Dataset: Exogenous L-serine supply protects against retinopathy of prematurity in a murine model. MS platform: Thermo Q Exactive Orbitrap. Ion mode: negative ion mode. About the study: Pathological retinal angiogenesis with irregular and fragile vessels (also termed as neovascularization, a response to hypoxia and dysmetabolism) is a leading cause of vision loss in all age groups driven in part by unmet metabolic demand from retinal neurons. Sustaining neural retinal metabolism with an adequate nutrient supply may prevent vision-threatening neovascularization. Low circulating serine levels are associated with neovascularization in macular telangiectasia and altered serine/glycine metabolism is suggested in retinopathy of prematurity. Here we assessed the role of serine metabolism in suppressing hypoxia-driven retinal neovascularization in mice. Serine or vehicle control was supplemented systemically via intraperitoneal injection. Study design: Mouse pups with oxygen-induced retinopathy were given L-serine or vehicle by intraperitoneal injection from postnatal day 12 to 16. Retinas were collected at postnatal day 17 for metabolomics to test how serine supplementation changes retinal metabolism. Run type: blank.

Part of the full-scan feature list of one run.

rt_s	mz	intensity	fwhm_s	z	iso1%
366	149.034	1.8e4	13	-	-
366	189.040	1.5e4	18	-	-
366	109.003	1.3e4	14	-	-
366	162.041	1.2e4	49	-	-
366	112.984	1.1e4	16	-	-
366	188.020	9.1e3	8	-	-
366	151.013	8.2e3	12	-	-
367	204.912	1.0e4	18	-	-
368	173.008	2.4e4	16	-	-
370	162.085	7.2e3	11	-	-
371	135.030	3.4e4	8	-	-
371	190.061	1.6e4	32	-	-
371	199.097	1.5e4	69	-	-
371	185.057	1.2e4	23	-	-
371	78.396	1.1e4	51	-	-
371	96.019	1.1e4	20	-	-
371	575.435	7.7e3	8	-	-
372	240.087	2.0e4	5	-	-
372	135.038	1.4e4	34	-	-
372	239.067	1.3e4	13	-	-
372	88.502	1.1e4	36	-	-
372	254.103	1.0e4	30	-	-
372	279.709	7.2e3	51	-	-
372	91.717	5.8e3	9	-	-
374	173.057	1.4e4	29	-	-
374	78.396	1.3e4	13	-	-
374	69.928	9.5e3	13	-	-
374	126.055	9.0e3	11	-	-
374	115.594	8.6e3	40	-	-
374	313.174	8.3e3	18	-	-
374	188.064	8.1e3	35	-	-
376	78.966	3.3e4	27	-	-
376	121.028	1.6e4	38	-	-
376	134.061	9.0e3	30	-	-
376	211.080	8.5e3	12	-	-
376	171.030	7.8e3	11	-	-
376	311.900	7.6e3	11	-	-
376	226.564	7.0e3	14	-	-
376	91.012	6.7e3	17	-	-
377	101.005	7.5e3	28	-	-
377	86.032	6.9e3	21	-	-
377	396.864	6.9e3	20	-	-
377	157.336	6.7e3	13	-	-
377	213.096	6.6e3	9	-	-
377	335.901	5.5e3	20	-	-
380	341.205	1.1e4	28	-	-
380	125.054	7.8e3	11	-	-
381	119.039	8.2e3	174	-	-
383	88.502	1.1e4	17	-	-
383	354.005	1.0e4	51	-	-
383	136.935	9.6e3	11	-	-
383	118.992	8.4e3	15	-	-
383	157.336	7.8e3	23	-	-
383	135.969	6.6e3	9	-	-
383	684.784	6.2e3	8	-	-
383	186.085	6.1e3	12	-	-
383	78.365	6.0e3	9	-	-
386	353.214	7.4e3	13	-	-
386	132.030	6.7e3	7	-	-
386	76.956	6.1e3	15	-	-
387	140.985	1.3e4	11	-	-
387	311.294	1.0e4	8	-	-
387	217.091	9.0e3	27	-	-
387	271.094	6.4e3	13	-	-
387	112.984	5.5e3	9	-	-
388	139.013	1.0e4	30	-	-
388	143.081	9.3e3	18	-	-
388	111.038	9.3e3	18	-	-
388	471.117	7.3e3	7	-	-
388	279.110	6.1e3	15	-	-
390	121.028	1.4e4	14	-	-
390	126.066	9.1e3	15	-	-
390	103.029	7.0e3	30	-	-
390	254.115	6.5e3	15	-	-
391	94.962	2.3e4	15	-	-
391	107.014	2.3e4	20	-	-
391	121.003	9.5e3	35	-	-
391	221.103	9.3e3	35	-	-
391	96.968	8.7e3	38	-	-
391	195.087	8.5e3	27	-	-
391	215.075	8.1e3	16	-	-
391	105.032	7.7e3	24	-	-
392	139.997	1.7e4	12	-	-
392	284.125	8.9e3	11	-	-
392	96.019	8.0e3	15	-	-
392	185.065	7.0e3	9	-	-
392	236.093	6.7e3	44	-	-
392	828.622	6.1e3	8	-	-
394	195.904	1.2e4	43	-	-
394	165.040	8.9e3	14	-	-
394	174.085	8.2e3	11	-	-
394	146.047	5.7e3	12	-	-
395	191.075	7.4e3	14	-	-
395	143.047	5.9e3	7	-	-
396	277.143	6.6e3	19	-	-
396	189.040	5.8e3	16	-	-
399	73.028	2.7e4	18	-	-
399	94.996	2.3e4	31	-	-
399	126.055	9.2e3	75	-	-
401	121.028	1.3e4	19	-	-
